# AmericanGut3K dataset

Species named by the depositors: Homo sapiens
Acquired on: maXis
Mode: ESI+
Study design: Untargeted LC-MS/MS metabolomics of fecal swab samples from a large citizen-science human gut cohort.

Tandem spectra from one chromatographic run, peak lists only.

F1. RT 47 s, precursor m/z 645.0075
645.004:100 617.605:9 605.038:10 599.410:14 584.823:9 583.140:13 561.193:14 533.852:13 496.818:12 483.851:12

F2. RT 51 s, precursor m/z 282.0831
253.065:5 239.091:35 238.088:100 224.824:4 223.022:7 222.115:6 220.974:5 212.097:6 210.091:30 210.054:36 207.051:5 202.868:5 183.099:4 183.064:15 182.063:43 155.056:4 154.068:5 153.020:5 133.086:5 131.072:6 97.063:6 83.050:7

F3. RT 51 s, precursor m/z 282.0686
263.246:5 245.015:4 239.094:12 238.088:100 226.054:6 211.097:7 210.093:26 210.054:25 183.062:6 182.061:45 168.089:4 166.064:4 161.955:5 141.150:5 133.089:5 126.046:5 115.963:5 83.089:5

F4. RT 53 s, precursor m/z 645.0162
641.991:62 619.650:49 619.328:100 619.146:45 608.027:58 600.872:45 588.889:42 556.655:33 539.237:62 505.153:40 449.230:29 440.809:42 357.102:36 342.999:36 340.277:44 335.185:29 310.920:56 267.058:55 211.976:56 83.022:58

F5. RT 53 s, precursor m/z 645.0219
575.063:59 530.135:39 520.919:49 516.928:83 507.841:44 505.541:59 500.878:100 497.711:56 492.796:46 490.130:83 472.855:49 455.858:59 443.164:46 418.753:51 369.170:44 347.996:71 310.924:63 290.929:41

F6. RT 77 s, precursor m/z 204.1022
204.103:100 192.996:12 177.111:22 176.108:68 176.002:9 170.112:10 155.977:5 155.026:6 131.976:11 127.956:9 112.120:8

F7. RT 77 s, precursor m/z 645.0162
645.009:100 642.512:26 641.494:27 635.686:23 598.878:24 576.281:29 550.779:25 503.857:23 441.834:19 430.853:29 425.192:25 422.847:33 363.035:32

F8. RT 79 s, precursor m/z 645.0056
642.001:68 641.500:74 637.986:55 622.027:52 551.989:84 533.800:68 524.740:74 494.770:100 429.314:52 419.847:93 401.478:77 364.870:97 330.942:81 295.924:74 282.805:58

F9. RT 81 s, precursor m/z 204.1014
204.103:100 198.992:9 185.976:9 176.108:23 162.100:7 159.990:5 153.052:7 144.992:6 120.081:4 84.960:6

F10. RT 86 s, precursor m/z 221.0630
221.060:100 217.079:8 205.194:6 204.034:6 196.914:7 194.934:6 193.000:7 186.090:17 185.083:12 180.943:6 178.949:8 178.906:9 168.914:11 159.998:12 158.068:10 155.002:7

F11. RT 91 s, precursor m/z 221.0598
221.061:100 214.954:5 208.870:4 208.049:6 186.905:7 186.089:46 185.084:20 178.914:8 169.062:6 163.065:7 124.156:6 120.956:5 119.052:5

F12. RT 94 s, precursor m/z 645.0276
625.448:58 622.031:44 611.120:72 603.028:56 591.284:44 564.958:75 553.361:81 552.163:94 545.988:100 525.280:97 522.794:64 507.869:56 501.332:61 467.445:50 451.831:86 442.812:56 419.945:58 400.150:94 347.938:67 333.962:56 192.886:72

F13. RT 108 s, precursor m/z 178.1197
178.123:100 167.024:13 159.966:9 146.955:5 136.930:6 128.950:5 119.051:13 102.933:4 98.987:10 90.947:6

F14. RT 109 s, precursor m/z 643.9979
640.991:45 622.047:38 621.996:48 613.054:69 602.018:83 541.012:62 537.123:52 515.828:50 495.342:50 483.815:60 458.844:48 431.872:100 398.145:50 218.940:76

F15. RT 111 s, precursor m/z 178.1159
165.037:17 158.007:19 149.009:23 142.995:35 119.047:100

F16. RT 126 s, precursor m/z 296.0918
296.094:100 268.095:4 261.988:11 252.100:4 236.074:4 235.155:6 230.963:7 222.898:5 209.038:7 208.031:4 184.875:6 180.084:10 175.027:12 169.095:7 168.081:5 158.054:6 155.974:5 135.118:8 131.973:8

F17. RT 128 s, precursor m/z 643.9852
641.997:27 620.847:30 618.987:34 602.018:100 600.660:25 582.003:31 562.848:29 562.030:27 500.973:35 479.445:46 476.383:24 473.104:25 464.750:31 461.909:40 441.755:26 417.409:29 416.956:24 414.892:30 409.490:31 393.822:41 242.022:35 131.085:27

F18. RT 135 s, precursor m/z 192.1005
192.104:100 178.981:8 172.955:6 169.971:8 167.962:14 153.974:8 150.092:11 136.910:11 135.046:6 134.063:5 133.086:8

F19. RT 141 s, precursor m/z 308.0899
308.087:57 301.165:5 266.017:6 241.108:37 223.105:6 214.119:6 213.107:7 205.048:7 204.045:100 192.101:6 186.032:7 184.006:47 156.013:6 148.053:19 136.038:15 125.086:20 124.087:72 123.079:49 122.036:8 120.045:23 109.078:5 93.038:10

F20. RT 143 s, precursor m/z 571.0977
303.070:5 302.076:17 301.074:100 293.015:18 279.091:6

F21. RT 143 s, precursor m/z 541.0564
273.029:8 272.035:15 271.032:100 157.015:4 156.012:49

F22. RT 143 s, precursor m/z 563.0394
363.011:28 345.000:19 326.986:12 311.026:10 295.014:5 294.017:17 293.014:100 290.010:7 279.093:31 273.031:7 272.002:4 271.033:20 156.012:24

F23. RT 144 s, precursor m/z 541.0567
273.030:9 272.034:12 271.032:100 157.016:4 156.012:47

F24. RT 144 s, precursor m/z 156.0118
156.013:54 120.059:8 110.061:5 108.045:88 92.049:100

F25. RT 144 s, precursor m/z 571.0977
302.077:18 301.074:100 293.015:26

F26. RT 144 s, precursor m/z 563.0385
363.011:14 344.995:9 295.012:7 294.017:8 293.015:100 279.092:8 272.032:5 271.032:24 156.012:18

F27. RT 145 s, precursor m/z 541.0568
273.030:9 272.034:12 271.032:100 156.012:45

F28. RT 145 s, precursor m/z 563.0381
363.010:9 345.001:8 326.989:4 311.025:11 295.008:13 294.015:11 293.014:100 279.092:5 271.031:18 156.011:12

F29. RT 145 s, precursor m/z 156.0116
156.013:100 148.025:6 140.039:5 120.044:7 113.964:14 110.062:9 108.045:66 92.051:47 90.948:5 80.052:6

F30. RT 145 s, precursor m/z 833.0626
597.013:5 564.040:4 563.038:14 311.025:8 295.012:7 294.017:11 293.014:100 271.033:12
